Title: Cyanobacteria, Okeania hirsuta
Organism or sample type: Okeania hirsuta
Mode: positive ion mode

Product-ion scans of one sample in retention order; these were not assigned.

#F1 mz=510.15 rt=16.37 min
294.1449  4 | 324.0582  5 | 336.1528  41 | 412.1312  5 |
448.3398  9 | 449.4511  7 | 458.9702  7 | 460.0658  34 |
462.2414  9 | 463.2013  10 | 464.0971  10 | 466.3361  5 |
473.3888  5 | 474.4161  6 | 477.4335  17 | 478.3219  23 |
491.3225  17 | 492.3884  100

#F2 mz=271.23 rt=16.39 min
88.0239  5 | 135.0757  22 | 157.0212  5 | 159.1164  5 |
165.0808  3 | 175.1175  5 | 187.1082  3 | 197.1465  3 |
201.0656  6 | 203.0107  14 | 215.1999  8 | 224.9076  5 |
228.1246  4 | 229.1539  9 | 240.2602  100 | 243.2352  6 |
253.1584  49 | 254.2063  36

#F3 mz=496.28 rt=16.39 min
368.0903  31 | 369.0408  49 | 370.0956  100 | 417.2534  5 |
430.4238  10 | 438.0950  5 | 440.2655  7 | 441.3312  7 |
449.1956  8 | 450.2875  5 | 458.2935  21 | 459.3305  17 |
460.3066  7 | 463.3223  8 | 464.3348  9 | 468.4044  8 |
477.2393  34 | 478.3054  43

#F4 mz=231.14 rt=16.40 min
97.9999  100 | 99.0214  17 | 118.9594  5 | 129.0236  3 |
147.1723  4 | 149.0752  4 | 163.0105  7 | 171.0163  27 |
172.0669  6 | 173.1359  7 | 185.0174  14 | 188.9720  16 |
202.9654  79 | 212.1966  8 | 213.0817  35 | 216.2109  3 |
216.9007  49 | 221.8363  7

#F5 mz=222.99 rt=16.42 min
134.8902  14 | 145.0735  36 | 149.1366  13 | 151.1078  10 |
152.1668  15 | 152.9899  24 | 163.1304  19 | 165.2045  10 |
166.1004  10 | 167.0261  29 | 177.0076  100 | 180.9912  22 |
187.0218  29 | 194.0369  17 | 195.2005  23 | 204.1707  20 |
205.2148  76 | 205.9745  9

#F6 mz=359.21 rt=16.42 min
153.0800  12 | 185.0961  10 | 221.2352  17 | 263.2845  11 |
298.2366  8 | 299.2088  11 | 313.3120  41 | 314.2883  32 |
315.3012  11 | 316.7993  12 | 323.0319  17 | 327.1217  18 |
329.2538  100 | 330.2547  17 | 332.4025  15 | 340.2567  33 |
341.3781  43 | 350.0026  15

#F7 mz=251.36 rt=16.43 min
137.1348  21 | 153.0065  35 | 155.1108  24 | 177.1552  20 |
180.8829  15 | 191.2135  36 | 192.2286  16 | 193.1847  27 |
195.1482  25 | 200.9710  66 | 205.1239  34 | 207.1986  15 |
208.0506  19 | 209.1753  46 | 223.1524  61 | 228.0787  20 |
233.2393  100 | 237.7624  17

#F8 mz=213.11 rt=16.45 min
96.8583  1 | 157.0945  3 | 167.0237  4 | 171.0820  6 |
177.0352  6 | 180.9667  100 | 184.1391  1 | 185.1599  4 |
195.0513  15 | 197.8600  4 | 200.1301  1 | 201.1329  2 |
204.1703  2

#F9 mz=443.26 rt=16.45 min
199.0846  5 | 200.2202  5 | 208.2073  7 | 218.0378  10 |
219.0319  6 | 237.2688  7 | 254.0749  100 | 281.9904  82 |
296.0828  65 | 299.3223  6 | 310.0602  17 | 397.1549  5 |
400.7812  7 | 404.7705  9 | 410.0347  6 | 411.0356  7 |
415.1471  5 | 428.3365  8

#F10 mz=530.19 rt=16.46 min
221.0903  2 | 352.1983  1 | 368.1558  3 | 428.4970  3 |
445.0682  2 | 471.1802  1 | 472.2343  5 | 479.5838  2 |
480.3004  21 | 483.2832  3 | 493.7562  14 | 494.3596  100 |
495.3849  2 | 497.1017  4 | 498.3528  2 | 511.3286  6 |
512.3384  3 | 513.3024  2

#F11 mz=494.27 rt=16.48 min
295.9925  13 | 358.3361  22 | 368.2788  62 | 392.1847  22 |
400.3036  29 | 406.3050  41 | 424.8411  27 | 430.2373  31 |
440.4325  27 | 448.3401  16 | 456.2753  16 | 458.3925  76 |
461.2975  44 | 462.2240  61 | 465.5317  14 | 466.3292  49 |
475.3314  26 | 476.2507  100

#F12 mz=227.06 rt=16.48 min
90.9727  15 | 95.1207  2 | 135.1252  7 | 146.8311  2 |
149.0517  2 | 150.9014  2 | 157.0871  3 | 158.9633  100 |
165.1224  3 | 167.0429  1 | 170.9754  3 | 175.1864  3 |
181.0471  6 | 185.0096  3 | 191.0754  8 | 199.1357  4 |
209.0753  29 | 214.7982  3
